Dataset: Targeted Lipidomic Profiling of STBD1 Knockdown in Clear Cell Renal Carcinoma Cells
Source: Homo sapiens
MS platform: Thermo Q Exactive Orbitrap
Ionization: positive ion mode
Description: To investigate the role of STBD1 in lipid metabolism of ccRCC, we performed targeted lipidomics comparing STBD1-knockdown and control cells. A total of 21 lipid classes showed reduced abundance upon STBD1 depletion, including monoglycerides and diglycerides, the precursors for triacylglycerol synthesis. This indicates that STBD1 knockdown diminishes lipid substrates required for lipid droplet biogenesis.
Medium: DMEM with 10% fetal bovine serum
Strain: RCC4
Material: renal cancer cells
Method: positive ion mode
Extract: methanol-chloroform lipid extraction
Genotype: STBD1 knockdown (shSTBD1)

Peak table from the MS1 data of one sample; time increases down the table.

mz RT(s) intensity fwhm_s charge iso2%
1573.1013 524 1.5e5 6 - -
1568.0706 524 1.0e5 6 1 -
416.2149 524 6.4e4 11 - -
352.1079 524 6.3e4 12 - -
600.4689 524 5.3e4 9 - -
788.5164 526 7.1e5 8 - -
712.5255 526 5.5e5 8 1 -
406.3290 526 1.0e5 11 - -
840.5854 529 2.9e5 21 - -
843.5837 530 6.4e5 18 1 -
1151.8983 530 6.3e5 8 2 -
776.0984 530 5.6e5 7 - -
1561.1879 530 4.8e5 6 - -
1521.1570 530 4.8e5 7 - -
1511.1715 530 4.5e5 8 1 62
1559.1762 530 3.6e5 8 - -
737.5313 530 3.0e5 6 - -
1545.1863 530 2.0e5 14 - -
1523.1138 532 7.3e5 6 - -
886.6321 532 5.5e5 8 1 -
718.5305 532 4.5e5 8 - -
1563.2040 532 3.8e5 11 - -
1525.1199 532 3.0e5 7 - -
1167.8878 532 2.6e5 7 - -
751.6005 533 9.6e5 8 - -
569.5043 533 6.0e5 7 - -
607.5088 533 5.0e5 7 - -
618.6526 533 4.9e5 7 - -
1446.1692 533 4.4e5 8 - -
848.6163 533 4.0e5 21 - -
781.5910 533 3.1e5 12 - -
385.2739 533 2.2e5 7 - -
789.5586 533 1.9e5 10 - -
367.3204 533 1.8e5 19 - -
756.5918 533 1.0e5 19 - -
552.5233 534 8.9e5 6 - -
1083.0628 534 8.3e5 6 - -
632.6695 534 7.7e5 7 - -
575.5861 534 7.2e5 7 - -
537.4304 534 3.6e5 6 - -
780.5896 534 3.2e5 11 - -
818.5686 534 2.3e5 22 - -
1564.2105 536 3.7e5 10 1 -
1527.1472 536 3.3e5 7 - -
836.5431 536 2.9e5 16 - -
1470.1367 536 2.4e5 7 - -
1477.1781 537 8.0e5 6 1 43
796.5269 537 4.6e5 7 1 -
524.5038 537 4.5e5 7 - -
804.5905 537 3.2e5 4 - -
1496.1497 537 2.7e5 6 - -
591.5354 537 2.2e5 7 - -
1508.1454 537 1.1e5 10 - -
655.5668 539 7.4e5 8 1 -
764.5204 539 3.5e5 8 1 -
738.5404 539 3.3e5 19 1 -
932.6215 539 2.5e5 6 - -
900.5694 539 1.3e5 12 - -
818.5093 539 9.3e4 8 - -
889.5803 540 6.1e5 6 1 -
906.6068 540 5.2e5 6 1 -
1074.6913 540 2.9e5 6 - -
911.5631 540 2.6e5 8 1 -
1525.1942 540 2.3e5 8 - -
601.5185 540 2.2e5 9 - -
845.5884 540 1.4e5 12 - -
833.5531 540 1.3e5 12 - -
736.5279 542 6.6e5 8 1 -
781.6460 542 1.5e5 5 - -
1519.1468 542 1.4e5 11 - -
526.4318 542 1.3e5 24 - -
735.3321 542 9.6e4 6 - -
1539.1164 542 9.1e4 6 - -
614.4840 542 6.7e4 20 - -
788.5193 543 8.5e5 8 1 -
625.5199 543 3.1e5 8 - -
1541.1262 543 1.9e5 9 1 -
785.0817 543 1.3e5 9 - -
1563.1055 543 1.0e5 9 1 -
739.6498 543 1.0e5 21 - -
849.5603 543 9.5e4 8 - -
300.1445 543 8.0e4 20 - -
1532.0721 543 7.5e4 6 - -
579.5353 545 6.1e5 6 1 -
681.5829 545 2.8e5 8 - -
792.5550 545 2.8e5 6 - -
810.5012 545 2.4e5 6 1 -
862.5537 545 2.3e5 9 1 -
810.5394 545 2.0e5 12 - -
648.4969 545 1.8e5 8 1 -
839.5650 545 1.5e5 9 - -
617.5520 545 1.3e5 12 1 -
439.2130 545 1.2e5 25 - -
789.8027 545 1.2e5 23 - -
819.5723 545 1.0e5 17 - -
538.5199 545 8.5e4 20 - -
239.1487 545 6.0e4 20 - -
830.6382 545 5.8e4 9 - -
762.5313 545 5.5e4 8 - -
241.1795 545 5.2e4 18 - -
714.5881 546 3.9e5 6 1 -
696.5775 546 2.0e5 6 - -
352.1084 546 7.7e4 20 - -
311.2214 546 5.6e4 20 - -
764.5572 548 3.5e5 9 1 -
534.5250 548 6.4e4 6 - -
570.5473 549 2.7e5 8 - -
710.5607 549 2.0e5 9 - -
741.5894 549 1.5e5 9 - -
844.6437 549 1.3e5 9 1 -
339.3452 549 1.0e5 23 - -
406.3293 549 9.5e4 18 - -
223.1690 549 6.6e4 7 - -
250.9876 549 5.4e4 11 - -
1486.1563 549 4.5e4 6 - -
887.5624 551 8.6e5 9 1 -
719.6061 551 6.1e5 9 1 -
909.5450 551 2.2e5 10 1 -
1443.0980 551 9.8e4 6 1 -
282.2790 551 9.0e4 23 - -
1464.0750 551 8.3e4 9 - -
283.1901 551 6.3e4 12 - -
271.2265 551 6.0e4 23 - -
277.2161 551 5.5e4 18 - -
704.5230 552 5.8e5 7 1 -
583.5089 552 4.8e5 8 1 -
1589.1027 552 2.7e5 6 - -
767.6281 552 1.9e5 8 - -
825.6480 552 1.6e5 8 - -
1612.0876 552 1.5e5 7 - -
1478.1374 552 1.5e5 8 - -
1591.1041 552 1.5e5 4 - -
696.4941 552 1.2e5 9 1 -
782.6035 552 8.1e4 15 - -
265.2159 552 5.0e4 19 - -
377.3262 552 3.8e4 11 - -
226.1801 552 3.6e4 12 - -
1448.0485 554 6.0e5 6 1 49
1474.0642 554 5.4e5 8 1 41
502.2931 554 3.7e5 8 - -
703.5744 554 3.5e5 20 - -
768.4974 554 3.2e5 11 1 -
484.2825 554 3.1e5 9 1 -
361.2736 554 2.5e5 8 - -
762.4833 554 2.2e5 6 1 -
364.2607 554 2.1e5 8 - -
790.5355 554 2.0e5 8 - -
826.6513 554 1.4e5 9 - -
395.4053 554 1.3e5 18 - -
1472.0366 554 1.3e5 6 - -
1519.1107 554 1.3e5 8 - -
453.2287 554 1.2e5 23 - -
872.5562 554 1.1e5 8 - -
1492.0866 554 1.1e5 8 - -
841.5793 554 1.1e5 9 - -
627.5351 554 1.0e5 10 - -
1531.0891 554 8.5e4 10 - -
718.5097 554 8.1e4 12 - -
416.2149 554 7.6e4 16 - -
311.2579 554 6.7e4 11 - -
314.2687 554 6.6e4 20 - -
341.2322 554 6.3e4 18 - -
502.3160 554 5.0e4 17 - -
474.2855 554 3.7e4 11 - -
538.5925 555 2.9e5 6 1 -
609.5248 555 2.9e5 9 1 -
643.5662 555 2.4e5 7 - -
842.6039 555 2.4e5 10 1 -
459.3022 555 2.1e5 8 - -
1497.0443 555 1.8e5 6 - -
851.6637 555 1.8e5 6 - -
644.5697 555 1.6e5 6 - -
1558.1147 555 1.4e5 10 1 98
554.5872 555 1.1e5 18 - -
1469.1152 555 1.0e5 8 - -
836.4798 555 9.7e4 9 - -
788.4967 555 8.6e4 6 - -
1586.1470 555 7.9e4 6 - -
548.5408 555 7.2e4 6 - -
298.2458 555 4.1e4 18 - -
293.2110 555 3.5e4 12 - -
912.6397 557 9.2e5 7 1 18
890.6567 557 4.7e5 7 1 -
1500.0784 557 2.1e5 6 1 -
1525.1274 557 1.1e5 9 - -
664.5274 557 1.1e5 6 - -
384.3469 557 9.5e4 23 - -
790.8060 557 8.0e4 18 - -
794.5090 558 3.6e5 6 1 -
522.5974 558 1.6e5 7 1 -
1480.0682 558 1.0e5 10 - -
290.2687 558 8.7e4 26 - -
862.4953 558 8.1e4 6 - -
1506.0802 560 2.3e5 8 1 -
938.6636 560 1.3e5 6 1 -
592.5671 560 1.2e5 6 - -
482.4053 560 1.1e5 26 - -
926.5855 560 8.9e4 7 - -
704.5583 561 9.0e5 11 1 -
824.5387 561 5.2e5 9 - -
